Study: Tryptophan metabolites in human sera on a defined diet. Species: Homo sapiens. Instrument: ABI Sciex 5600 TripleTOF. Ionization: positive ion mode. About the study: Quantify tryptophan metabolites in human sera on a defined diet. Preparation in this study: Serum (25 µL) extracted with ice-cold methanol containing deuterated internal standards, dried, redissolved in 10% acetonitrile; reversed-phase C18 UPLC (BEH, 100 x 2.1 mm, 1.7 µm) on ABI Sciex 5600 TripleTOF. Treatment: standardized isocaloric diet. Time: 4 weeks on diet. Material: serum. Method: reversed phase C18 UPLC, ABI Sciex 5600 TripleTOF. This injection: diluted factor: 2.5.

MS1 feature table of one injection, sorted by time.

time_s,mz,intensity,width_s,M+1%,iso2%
120,151.089,4.4e1,23,-,-
120,90.910,3.0e1,14,-,-
122,59.053,2.0e2,76,-,-
122,108.053,7.7e1,53,-,-
122,84.087,3.7e1,12,-,-
122,76.044,2.6e1,12,-,-
124,145.943,7.2e2,11,-,-
124,133.940,6.3e2,14,-,-
124,94.072,5.9e2,9,-,-
124,114.981,5.7e2,9,-,-
124,205.108,5.6e2,9,-,-
124,146.072,5.5e2,7,-,-
124,341.128,5.1e2,7,-,-
124,225.280,5.0e2,21,-,-
124,465.496,4.8e2,11,-,-
124,353.356,4.7e2,18,-,-
124,313.177,4.4e2,18,-,-
124,391.327,4.4e2,9,-,-
124,149.105,4.1e2,18,-,-
124,141.081,4.0e2,12,-,-
124,140.082,3.6e2,9,-,-
124,129.064,3.5e2,7,-,-
124,98.992,3.5e2,23,-,-
124,127.049,3.4e2,12,-,-
124,110.068,3.2e2,9,-,-
124,146.041,3.2e2,11,-,-
124,201.974,3.2e2,11,-,-
124,183.069,3.0e2,9,-,-
124,113.117,2.7e2,9,-,-
124,80.055,2.6e2,53,-,-
124,60.048,2.5e2,14,-,-
124,84.966,2.2e2,23,-,-
124,235.194,2.1e2,11,-,-
124,155.194,2.1e2,12,-,-
124,112.085,2.1e2,9,-,-
124,146.092,2.0e2,9,-,-
124,126.982,1.9e2,14,-,-
124,147.126,1.9e2,18,-,-
124,111.090,1.8e2,12,-,-
124,159.130,1.8e2,14,-,-
124,115.095,1.5e2,11,-,-
124,179.125,1.5e2,23,-,-
124,172.149,1.5e2,16,-,-
124,109.110,1.5e2,39,-,-
124,166.065,1.4e2,7,-,-
124,113.141,1.3e2,28,-,-
124,134.085,1.3e2,9,-,-
124,223.084,1.2e2,23,-,-
124,221.210,1.2e2,14,-,-
124,95.056,1.2e2,18,-,-
124,202.972,1.2e2,14,-,-
124,193.050,1.2e2,9,-,-
124,187.125,1.1e2,14,-,-
124,88.046,1.0e2,18,-,-
124,153.141,1.0e2,39,-,-
124,102.099,8.9e1,41,-,-
124,111.017,8.8e1,14,-,-
124,81.075,8.8e1,44,-,-
124,108.090,8.7e1,14,-,-
124,107.095,8.6e1,16,-,-
127,150.069,7.7e1,14,-,-
127,83.055,5.0e1,39,-,-
127,101.031,4.4e1,14,-,-
127,82.995,2.8e1,37,-,-
129,203.072,2.6e2,14,-,-
129,290.166,2.0e2,11,-,-
129,215.038,1.1e2,62,-,-
129,141.176,1.0e2,46,-,-
129,170.097,9.9e1,39,-,-
129,157.113,9.0e1,16,-,-
129,383.335,8.2e1,25,-,-
129,164.084,6.6e1,28,-,-
129,135.130,5.3e1,14,-,-
129,142.063,5.0e1,18,-,-
129,83.091,4.2e1,30,-,-
129,121.111,3.9e1,37,-,-
131,262.040,4.9e2,9,-,-
131,173.095,4.1e2,9,-,-
131,234.042,3.2e2,14,-,-
131,155.017,2.1e2,11,-,-
131,203.992,1.8e2,14,-,-
131,187.077,1.1e2,32,-,-
131,202.127,4.8e1,37,-,-
136,79.060,5.1e2,9,-,-
136,91.061,5.0e2,7,-,-
136,77.044,3.5e2,9,-,-
136,105.077,2.1e2,9,-,-
136,327.111,7.1e1,25,-,-
136,124.089,7.1e1,25,-,-
136,182.100,6.3e1,21,-,-
136,100.048,4.4e1,34,-,-
136,191.096,4.0e1,18,-,-
138,169.211,7.7e1,37,-,-
138,122.071,5.9e1,28,-,-
138,115.947,4.9e1,16,-,-
138,170.133,4.8e1,34,-,-
140,123.091,4.8e1,57,-,-
143,183.130,4.5e2,9,-,-
143,101.067,1.9e2,12,-,-
143,335.163,1.5e2,53,-,-
